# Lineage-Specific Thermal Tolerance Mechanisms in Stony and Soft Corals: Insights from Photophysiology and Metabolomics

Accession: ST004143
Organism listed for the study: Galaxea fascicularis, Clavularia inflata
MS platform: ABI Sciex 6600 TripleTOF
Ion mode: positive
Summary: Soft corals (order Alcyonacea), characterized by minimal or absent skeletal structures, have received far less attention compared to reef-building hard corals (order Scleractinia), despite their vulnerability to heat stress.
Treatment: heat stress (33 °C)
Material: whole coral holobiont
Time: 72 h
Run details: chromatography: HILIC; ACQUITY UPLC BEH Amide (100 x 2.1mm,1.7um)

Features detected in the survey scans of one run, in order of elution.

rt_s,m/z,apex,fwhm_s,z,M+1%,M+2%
114,130.050,2.9e6,7,-,-,-
114,626.461,2.9e6,6,1,28,-
114,612.444,2.6e6,7,-,-,-
114,133.101,2.5e6,7,-,-,-
114,163.148,2.4e6,7,-,-,-
114,117.070,2.2e6,7,-,-,-
114,147.117,2.0e6,7,-,-,-
114,618.582,2.0e6,5,-,-,-
114,185.132,1.9e6,9,-,-,-
114,604.478,1.9e6,6,-,-,-
114,532.347,1.9e6,8,-,-,-
114,175.112,1.9e6,8,-,-,-
114,495.295,1.9e6,6,-,-,-
114,197.132,1.8e6,7,-,-,-
114,160.097,1.8e6,7,-,-,-
114,785.629,1.7e6,5,-,-,-
114,347.222,1.7e6,10,-,-,-
114,334.246,1.6e6,7,-,-,-
114,744.590,1.5e6,8,-,-,-
114,93.070,1.4e6,7,-,-,-
114,600.572,1.4e6,4,-,-,-
114,189.127,1.4e6,9,-,-,-
114,474.358,1.3e6,4,-,-,-
114,149.133,1.3e6,4,-,-,-
114,555.330,1.2e6,5,-,-,-
114,102.055,1.1e6,5,-,-,-
114,787.593,1.1e6,21,-,-,-
114,796.521,1.1e6,3,-,-,-
114,85.180,1.1e6,5,-,-,-
114,788.603,1.1e6,26,-,-,-
114,231.174,9.9e5,7,-,-,-
114,97.040,9.8e5,7,-,-,-
114,207.124,9.7e5,5,-,-,-
114,112.076,8.2e5,5,-,-,-
115,774.586,7.5e6,17,1,51,-
115,544.347,2.3e6,5,-,-,-
115,590.463,2.3e6,6,-,-,-
115,276.268,2.1e6,6,-,-,-
115,416.280,2.1e6,7,-,-,-
115,600.436,1.9e6,10,-,-,-
115,470.326,1.9e6,4,-,-,-
115,124.076,1.9e6,7,-,-,-
115,199.148,1.5e6,9,-,-,-
115,772.615,1.2e6,18,-,-,-
115,217.195,1.1e6,7,-,-,-
115,165.139,7.9e5,7,-,-,-
115,586.556,6.3e6,7,1,48,-
115,752.603,5.7e6,9,1,60,-
115,806.612,2.5e6,9,-,-,-
115,321.243,2.2e6,7,-,-,-
115,730.344,1.8e6,4,-,-,-
115,732.359,1.2e6,3,-,-,-
115,116.071,9.2e5,7,-,-,-
115,476.305,8.4e5,5,-,-,-
116,339.253,3.5e6,5,-,-,-
116,589.315,1.0e6,5,-,-,-
117,389.352,3.7e6,5,-,-,-
117,590.551,2.1e6,8,-,-,-
117,754.610,1.2e6,11,-,-,-
118,993.693,9.3e6,11,1,58,29
118,965.663,4.4e6,11,1,68,-
118,323.149,1.8e6,11,-,-,-
118,592.224,1.8e6,6,-,-,-
118,738.588,1.4e6,7,-,-,-
118,913.735,1.3e6,11,-,-,-
118,200.070,1.3e6,4,-,-,-
118,361.230,9.7e5,5,-,-,-
118,284.127,9.0e5,4,-,-,-
118,811.279,8.0e5,5,-,-,-
118,522.379,7.8e5,5,-,-,-
119,124.087,1.2e7,21,-,-,-
119,599.433,9.2e6,9,-,-,-
119,242.117,7.2e6,9,-,-,-
119,616.202,5.1e6,9,1,34,-
119,795.502,4.2e6,5,1,46,-
119,614.402,2.7e6,11,-,-,-
119,833.599,2.7e6,19,-,-,-
119,406.136,2.5e6,7,2,57,-
119,773.521,2.4e6,4,-,-,-
119,709.339,2.3e6,5,-,-,-
119,85.089,2.1e6,9,-,-,-
119,257.128,1.4e6,8,-,-,-
119,614.238,1.1e6,5,-,-,-
119,256.132,9.2e6,8,1,16,-
119,512.267,5.1e6,7,1,25,-
119,906.410,5.0e6,6,1,47,38
119,997.676,3.9e6,9,1,66,-
119,979.678,2.6e6,11,1,73,-
119,748.571,1.9e6,14,1,58,-
119,558.317,1.7e6,7,-,-,-
119,789.296,1.6e6,5,-,-,-
119,184.108,1.4e6,8,-,-,-
119,1009.688,1.1e6,7,1,89,-
119,770.556,8.2e5,4,-,-,-
120,806.321,4.8e6,6,1,42,27
120,630.180,3.0e6,9,1,25,-
120,84.081,2.8e6,16,-,-,-
120,433.108,2.3e6,6,-,-,-
120,781.485,1.6e6,4,-,-,-
120,504.673,9.4e5,4,-,-,-
120,759.503,8.3e5,3,-,-,-
121,584.413,1.2e7,8,1,39,8
121,562.431,1.1e7,7,1,34,-
121,333.159,2.2e6,9,-,-,-
121,196.169,1.7e6,5,-,-,-
121,724.572,1.6e6,9,-,-,-
121,501.398,1.2e6,7,-,-,-
121,815.589,8.9e5,3,-,-,-
121,842.590,1.2e7,11,-,-,-
121,398.326,1.0e7,5,1,30,-
121,118.126,6.4e6,3,-,-,-
121,745.488,4.1e6,5,1,37,-
121,88.514,3.8e6,3,-,-,-
121,184.046,3.6e6,9,-,-,-
121,277.227,3.3e6,4,-,-,-
121,530.493,2.8e6,7,-,-,-
121,416.279,2.4e6,5,-,-,-
121,728.569,2.3e6,5,1,64,-
121,750.545,1.6e6,18,1,53,-
121,81.034,1.3e6,12,-,-,-
121,778.610,1.2e6,16,-,-,-
121,570.180,1.2e6,4,-,-,-
122,767.470,8.7e6,6,1,41,16
122,98.060,5.3e6,9,-,-,-
122,127.058,3.7e6,7,-,-,-
122,102.091,3.4e6,18,-,-,-
122,357.132,2.7e6,5,-,-,-
122,80.050,2.6e6,19,-,-,-
122,547.233,2.0e6,7,-,-,-
122,81.045,1.8e6,27,-,-,-
122,834.599,1.8e6,9,-,-,-
122,531.497,1.7e6,4,-,-,-
122,418.295,1.6e6,5,-,-,-
122,889.603,1.3e6,28,-,-,-
122,205.084,1.2e6,13,-,-,-
122,215.104,1.2e6,9,-,-,-
122,216.124,9.7e5,14,-,-,-
122,156.049,9.5e5,3,-,-,-
122,108.044,8.6e5,5,-,-,-
123,586.371,7.6e6,5,1,34,17
123,97.029,2.3e6,7,-,-,-
123,109.028,2.2e6,14,-,-,-
123,127.039,2.1e6,7,-,-,-
123,799.594,1.8e6,25,-,-,-
123,830.577,1.3e6,5,-,-,-
123,176.035,1.2e6,4,-,-,-
123,734.556,1.0e6,3,-,-,-
123,137.090,2.4e6,17,-,-,-
123,88.625,2.0e6,4,-,-,-
123,568.382,2.0e6,6,-,-,-
123,516.477,1.9e6,5,-,-,-
123,116.107,1.4e6,17,-,-,-
123,584.379,1.3e6,10,-,-,-
123,738.660,1.2e6,17,-,-,-
123,750.586,1.0e6,10,-,-,-
123,529.223,8.8e5,7,-,-,-
123,392.279,8.2e5,6,-,-,-
124,696.541,1.0e7,5,1,38,10
124,556.382,1.0e7,5,1,32,-
124,534.400,6.8e6,5,1,38,-
124,843.593,6.3e6,11,-,-,-
124,814.626,5.0e6,6,1,39,-
124,534.488,3.9e6,5,1,32,-
124,714.554,1.3e6,4,-,-,-
124,262.253,9.9e5,3,-,-,-
125,390.264,1.6e6,5,-,-,-
125,682.525,8.7e5,3,-,-,-
125,572.356,8.4e5,3,-,-,-
125,215.129,8.0e5,8,-,-,-
125,130.159,2.5e6,11,-,-,-
125,609.451,1.1e6,15,1,58,-
125,786.661,1.0e6,11,-,-,-
126,542.367,5.8e6,5,1,32,-
126,974.583,5.6e6,13,1,55,-
126,520.384,3.6e6,5,1,24,-
126,290.269,3.4e6,20,-,-,-
126,784.581,2.5e6,9,1,70,-
126,892.629,2.2e6,10,1,63,-
126,757.618,1.9e6,14,-,-,-
126,747.634,1.7e6,15,-,-,-
126,782.567,1.3e6,5,-,-,-
126,176.058,1.3e6,13,-,-,-
126,462.342,1.2e6,3,-,-,-
126,125.090,1.0e6,15,-,-,-
126,925.576,1.0e6,7,-,-,-
126,370.295,9.7e5,5,-,-,-
127,972.568,4.1e6,12,1,58,-
127,860.599,1.7e6,15,-,-,-
127,375.260,1.5e6,13,-,-,-
127,635.467,1.5e6,17,-,-,-
127,806.629,1.4e6,7,-,-,-
127,331.227,1.1e6,12,-,-,-
127,122.081,1.1e6,10,-,-,-
127,880.575,9.2e5,5,-,-,-
127,175.123,8.1e5,11,-,-,-
127,732.613,1.1e7,13,-,-,-
127,948.567,4.0e6,13,1,58,-
127,946.552,3.0e6,14,1,57,-
127,951.584,1.1e6,11,-,-,-
128,448.342,3.7e6,9,1,33,-
128,206.154,1.6e6,15,-,-,-
128,979.538,1.6e6,13,-,-,-
128,383.226,1.1e6,7,-,-,-
128,373.183,1.0e6,11,-,-,-
128,978.528,9.8e5,6,-,-,-
128,203.179,9.6e5,7,-,-,-
128,194.154,9.2e5,6,-,-,-
128,203.129,8.2e5,11,-,-,-
129,778.595,5.2e6,10,1,43,-
129,345.206,2.7e6,7,-,-,-
129,780.615,2.3e6,7,1,54,-
129,745.619,1.8e6,13,-,-,-
129,118.086,1.4e6,9,-,-,-
129,549.268,1.3e6,7,-,-,-
129,633.451,1.3e6,14,-,-,-
129,506.311,1.2e6,7,-,-,-
129,776.581,1.1e7,9,1,57,-
129,856.605,2.4e6,3,-,-,-
129,547.253,2.1e6,4,-,-,-
129,976.591,1.2e6,10,-,-,-
129,607.436,9.6e5,14,-,-,-
130,359.266,1.0e7,3,-,-,-
130,826.593,7.4e6,13,1,47,-
130,718.597,6.2e6,13,-,-,-
130,126.077,5.2e6,22,-,-,-
130,814.591,4.9e6,11,1,50,-
130,452.247,4.1e6,3,-,-,-
130,756.614,3.5e6,13,-,-,-
130,775.569,2.2e6,7,-,-,-
130,850.592,1.6e6,14,-,-,-
130,953.522,1.5e6,10,-,-,-
130,926.571,8.7e5,10,-,-,-
130,861.603,8.4e5,8,-,-,-
130,165.077,7.9e5,5,-,-,-
131,830.587,6.2e6,3,1,44,-
131,731.602,5.1e6,17,-,-,-
131,752.589,2.8e6,8,1,60,-
131,910.644,2.2e6,11,1,63,-
131,78.287,1.3e6,11,-,-,-
131,735.632,1.3e6,14,-,-,-
131,980.543,1.1e6,11,-,-,-
131,177.066,1.1e6,20,-,-,-
131,112.051,1.1e6,24,-,-,-
131,840.648,1.1e6,8,-,-,-
131,533.272,1.1e6,8,-,-,-
131,960.566,9.6e5,4,-,-,-
131,962.581,9.1e5,5,-,-,-
131,951.509,8.7e5,8,-,-,-
131,939.548,5.7e6,3,1,86,39
131,100.059,1.0e6,17,-,-,-
131,215.104,8.2e5,6,-,-,-
132,716.583,1.2e7,13,1,51,-
132,831.557,5.3e6,3,-,-,-
132,304.300,4.7e6,3,-,-,-
132,774.568,4.0e6,7,-,-,-
132,806.592,3.8e6,3,-,-,-
132,312.362,3.1e6,3,-,-,-
132,750.568,3.1e6,10,1,49,-
132,198.124,1.7e6,7,-,-,-
132,182.190,1.5e6,7,-,-,-
132,255.090,1.0e6,5,-,-,-
132,91.054,8.9e5,15,-,-,-
132,250.180,8.1e5,7,-,-,-
133,955.543,1.2e7,5,1,70,45
133,706.596,1.1e7,16,1,46,-
133,703.570,8.6e6,14,-,-,-
133,174.022,4.6e6,5,-,-,-
133,742.599,2.8e6,11,1,44,-
133,462.358,2.6e6,3,-,-,-
133,464.373,2.3e6,3,-,-,-
133,584.562,1.9e6,4,-,-,-
133,460.343,3.0e6,3,-,-,-
133,74.287,2.0e6,5,-,-,-
133,129.066,1.4e6,98,-,-,-
133,738.569,1.3e6,7,-,-,-
133,97.040,1.0e6,17,-,-,-
134,714.566,7.0e6,11,1,46,-
134,785.616,4.0e6,5,1,63,-
134,744.616,3.1e6,15,-,-,-
134,754.600,2.8e6,15,1,51,-
134,722.536,1.6e6,9,-,-,-
134,748.550,1.2e6,5,-,-,-
134,758.592,1.2e7,4,1,50,-
134,124.087,1.1e7,22,-,-,-
134,756.576,1.0e7,3,1,54,-
134,760.607,8.5e6,4,1,43,-
134,690.566,7.8e6,13,1,46,-
134,677.555,4.4e6,13,-,-,-
134,88.625,3.5e6,13,-,-,-
134,724.551,2.5e6,7,1,54,-
134,150.077,2.3e6,16,-,-,-
134,721.617,1.8e6,13,-,-,-
134,740.584,1.7e6,10,-,-,-
134,747.596,1.5e6,12,-,-,-
134,992.594,1.4e6,14,-,-,-
134,736.643,1.1e6,13,-,-,-
134,208.097,1.1e6,7,-,-,-
134,213.087,1.0e6,4,-,-,-
134,158.071,1.0e6,24,-,-,-
134,75.620,9.2e5,9,-,-,-
134,363.216,9.0e5,11,-,-,-
134,201.088,7.8e5,7,-,-,-
135,226.107,4.2e6,12,-,-,-
135,954.681,4.1e6,3,1,76,-
135,155.082,3.1e6,24,-,-,-
135,252.269,2.1e6,3,-,-,-
135,1088.597,1.7e6,7,1,74,-
135,140.082,1.4e6,12,-,-,-
135,565.262,1.1e6,4,-,-,-
135,787.590,1.1e6,4,-,-,-
136,732.576,8.1e6,4,1,63,-
136,297.185,5.2e6,8,-,-,-
136,256.300,3.9e6,3,-,-,-
136,759.559,2.8e6,4,1,47,-
136,446.327,1.7e6,5,-,-,-
136,719.564,1.5e6,11,-,-,-
136,230.248,1.2e6,11,-,-,-
136,75.397,9.6e5,9,-,-,-
136,730.561,6.6e6,3,1,51,-
136,734.592,4.2e6,5,1,48,-
136,194.081,3.0e6,12,-,-,-
136,710.535,2.8e6,7,1,63,-
136,347.221,2.2e6,16,-,-,-
136,698.621,2.0e6,7,-,-,-
136,764.639,1.6e6,8,-,-,-
136,709.523,1.2e6,5,-,-,-
136,990.579,1.1e6,17,-,-,-
137,726.567,1.2e7,8,1,57,-
137,681.585,1.1e7,11,-,-,-
137,662.535,4.6e6,10,1,50,-
137,607.183,3.2e6,8,1,47,-
137,358.368,3.1e6,3,-,-,-
137,900.550,2.7e6,3,-,-,-
137,736.607,2.1e6,5,-,-,-
137,97.619,2.0e6,3,-,-,-
137,150.055,1.7e6,22,-,-,-
137,671.592,1.3e6,9,-,-,-
137,74.063,1.3e6,11,-,-,-
137,380.279,1.3e6,13,-,-,-
137,75.055,1.2e6,23,-,-,-
137,115.050,1.1e6,21,-,-,-
137,74.399,1.1e6,9,-,-,-
138,712.551,7.1e6,8,1,42,-
138,706.561,6.7e6,3,1,52,-
138,648.520,6.5e6,11,-,-,-
138,710.592,5.4e6,4,1,43,28
138,686.535,3.0e6,9,1,43,-
138,688.492,2.0e6,7,-,-,-
138,708.520,1.5e6,5,-,-,-
138,207.124,1.3e6,21,-,-,-
138,871.599,1.2e6,3,-,-,-
138,98.060,1.1e6,7,-,-,-
138,888.597,6.0e6,3,1,60,-
138,96.954,5.7e6,3,-,-,-
138,429.420,5.7e6,3,-,-,-
138,894.587,5.1e6,3,1,64,-
138,708.576,4.7e6,3,1,47,-
138,228.268,3.6e6,3,-,-,-
138,914.599,3.3e6,3,1,63,-
138,696.520,2.7e6,7,1,50,-
138,660.521,1.7e6,9,-,-,-
139,72.841,1.5e6,10,-,-,-
139,548.394,1.5e6,7,-,-,-
139,643.561,1.3e6,10,-,-,-
139,695.565,8.7e5,3,-,-,-
140,636.521,1.2e7,8,1,45,-
140,330.337,5.9e6,3,1,22,-
140,684.574,5.4e6,4,1,41,-
140,682.562,5.3e6,5,-,-,-
140,830.571,3.5e6,3,-,-,-
140,72.730,3.5e6,7,-,-,-
140,684.520,3.3e6,9,1,47,-
140,522.379,2.1e6,9,-,-,-
140,546.379,1.9e6,6,-,-,-
140,736.572,1.4e6,3,-,-,-
140,70.948,1.4e6,5,-,-,-
140,498.379,1.2e6,7,-,-,-
140,71.284,1.0e6,9,-,-,-
140,144.032,9.5e5,10,-,-,-
140,804.670,8.5e5,5,-,-,-
140,698.535,1.2e7,7,1,51,-
140,807.609,6.8e6,3,2,102,-
140,824.652,4.9e6,4,1,46,-
140,85.399,4.5e6,10,-,-,-
140,834.578,4.1e6,6,1,46,-
140,284.295,3.4e6,9,-,-,-
140,71.173,3.0e6,9,-,-,-
140,822.634,2.6e6,4,1,52,-
140,759.529,1.8e6,3,-,-,-
140,672.520,1.8e6,13,-,-,-
140,634.504,1.7e6,9,-,-,-
140,620.489,1.6e6,4,-,-,-
140,237.196,1.4e6,5,-,-,-
140,661.524,1.1e6,3,-,-,-
140,763.625,1.1e6,11,-,-,-
141,792.588,6.9e6,5,1,69,-
141,656.545,5.6e6,3,1,32,-
141,88.737,4.9e6,5,-,-,-
141,878.612,3.8e6,5,1,58,-
141,816.097,3.5e6,3,-,-,-
